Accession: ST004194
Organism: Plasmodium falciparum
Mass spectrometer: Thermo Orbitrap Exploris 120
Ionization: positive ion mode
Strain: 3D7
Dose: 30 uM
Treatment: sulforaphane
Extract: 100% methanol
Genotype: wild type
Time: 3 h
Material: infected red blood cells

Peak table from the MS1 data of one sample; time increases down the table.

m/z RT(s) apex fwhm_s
147.113 238 3.0e5 8
729.527 238 2.8e5 9
84.845 239 6.7e5 44
777.562 239 6.2e5 29
95.060 239 6.1e5 13
738.581 239 4.1e5 16
786.526 239 2.7e5 11
760.500 240 6.1e5 17
190.148 240 3.5e5 14
778.624 240 3.3e5 12
788.526 240 2.9e5 22
662.572 241 1.7e6 73
611.544 241 8.7e5 57
734.535 241 6.7e5 8
746.605 242 2.3e6 138
705.591 242 7.7e5 29
642.594 242 5.7e5 53
168.123 242 4.0e5 23
341.305 242 3.5e5 37
288.093 242 2.5e5 16
538.163 242 2.5e5 7
760.489 243 4.0e5 6
754.565 243 4.0e5 10
824.616 243 3.7e5 6
117.139 244 2.3e6 72
720.588 244 9.0e5 65
774.637 244 6.4e5 6
758.626 244 2.8e5 11
772.621 245 1.2e6 88
151.096 245 9.4e5 21
575.503 246 4.3e5 12
782.604 246 3.8e5 35
951.820 246 3.2e5 7
832.586 246 2.7e5 7
82.953 247 1.6e6 11
190.148 247 3.4e5 11
763.532 247 2.9e5 15
684.557 247 2.8e5 7
228.196 247 2.4e5 5
359.371 248 5.2e5 8
752.526 248 2.7e5 14
761.552 249 1.4e6 5
883.611 249 9.8e5 117
734.535 249 5.8e5 26
586.541 249 2.7e5 14
688.587 250 9.0e5 74
760.513 250 8.0e5 11
789.581 250 6.6e5 37
760.682 250 5.4e5 7
760.475 250 4.6e5 35
222.113 250 4.4e5 6
83.177 250 4.3e5 5
132.102 250 2.8e5 19
151.096 251 7.3e5 29
313.274 251 4.4e5 24
823.606 251 4.2e5 4
818.664 251 4.2e5 15
190.107 251 2.7e5 19
207.124 251 2.5e5 17
761.542 251 1.6e6 19
788.567 251 1.6e6 36
788.551 251 9.7e5 16
749.625 251 5.5e5 28
131.118 251 4.0e5 47
759.224 251 3.9e5 20
766.575 251 3.6e5 15
809.654 251 3.6e5 12
133.133 251 3.0e5 15
213.095 251 2.5e5 21
79.021 252 1.9e6 14
689.592 252 4.9e5 59
274.274 252 3.0e5 28
90.291 252 3.0e5 46
865.580 253 4.4e5 45
733.592 253 3.0e5 6
1029.792 253 3.0e5 6
100.076 253 2.8e5 9
178.144 253 2.7e5 9
654.567 253 2.5e5 6
605.550 254 1.1e6 151
760.657 254 6.5e5 9
760.220 254 3.5e5 42
794.606 254 3.3e5 5
624.556 254 3.2e5 31
786.527 254 2.5e5 9
760.489 255 4.6e5 5
881.594 255 3.8e5 13
257.149 255 2.8e5 5
753.562 256 2.0e6 82
664.589 256 7.8e5 53
893.743 256 2.6e5 4
760.733 256 2.3e5 5
829.715 256 2.2e5 8
788.597 257 2.4e6 15
87.848 257 1.1e6 97
760.513 257 7.7e5 26
773.626 257 5.5e5 13
130.086 257 2.3e5 9
82.953 258 1.6e6 4
339.289 258 8.5e5 30
781.594 258 8.2e5 77
754.575 258 6.9e5 19
83.064 258 6.6e5 26
166.089 258 5.5e5 16
703.547 258 4.8e5 45
832.242 258 2.9e5 8
90.633 258 2.7e5 128
343.198 258 2.4e5 6
788.567 259 1.4e6 22
761.542 259 1.1e6 23
603.535 259 9.6e5 109
777.620 259 9.3e5 14
759.609 259 3.4e5 15
890.816 259 3.3e5 11
800.617 260 1.6e6 94
626.572 260 6.1e5 46
145.097 260 4.9e5 29
751.596 260 3.0e5 16
761.529 261 6.6e5 15
606.554 261 6.1e5 54
113.107 261 4.8e5 26
82.840 261 3.3e5 84
771.608 261 3.2e5 41
70.953 261 3.2e5 60
623.617 261 3.1e5 47
634.614 261 2.8e5 7
288.093 261 2.5e5 23
604.538 261 5.6e5 52
625.237 261 3.0e5 28
790.537 261 2.6e5 15
702.563 261 2.4e5 26
792.629 262 9.5e5 29
761.635 262 9.4e5 12
758.606 262 7.1e5 43
631.622 262 6.1e5 14
1029.793 262 3.7e5 6
789.557 262 3.6e5 14
674.646 262 2.7e5 18
575.504 262 2.6e5 37
84.846 263 7.2e5 68
162.149 263 4.6e5 21
133.133 263 3.4e5 22
586.540 263 2.7e5 5
761.552 264 9.7e5 15
104.071 264 8.8e5 97
761.647 264 5.8e5 26
761.517 264 4.8e5 18
620.598 264 4.0e5 46
763.563 264 3.9e5 7
601.519 264 3.7e5 49
760.695 264 3.1e5 5
190.148 264 3.0e5 10
733.591 264 2.6e5 26
82.953 265 1.6e6 17
780.590 265 1.4e6 68
765.610 265 1.2e6 52
112.087 265 5.9e5 78
83.177 265 4.4e5 8
760.488 265 4.0e5 29
726.545 265 3.5e5 23
568.566 265 3.3e5 35
824.761 265 3.0e5 12
1028.790 266 6.6e5 60
940.797 266 3.0e5 8
735.629 266 2.6e5 20
818.660 267 5.0e5 21
754.566 267 3.9e5 18
1031.808 268 8.3e5 42
779.578 268 6.9e5 75
1002.774 268 4.6e5 65
634.649 268 2.8e5 5
641.592 269 2.2e6 47
81.045 269 2.0e6 32
646.614 269 1.2e6 43
624.236 269 6.5e5 29
754.575 269 4.5e5 6
748.530 269 3.7e5 20
106.086 269 3.4e5 14
84.734 270 1.4e6 128
777.620 270 1.0e6 35
789.680 271 6.2e5 8
622.614 271 6.1e5 47
804.638 271 4.7e5 36
760.682 271 3.0e5 6
718.593 271 2.6e5 7
809.654 271 2.5e5 17
228.196 271 2.6e5 12
314.280 272 6.5e5 36
676.661 272 4.2e5 44
1033.823 272 3.3e5 29
687.201 272 2.7e5 15
190.148 272 2.2e5 9
630.618 273 1.0e6 29
300.278 273 2.8e5 11
699.257 273 2.5e5 18
257.150 273 2.5e5 14
614.563 274 4.8e5 6
778.624 274 3.2e5 56
118.086 275 1.4e6 136
761.530 275 6.0e5 18
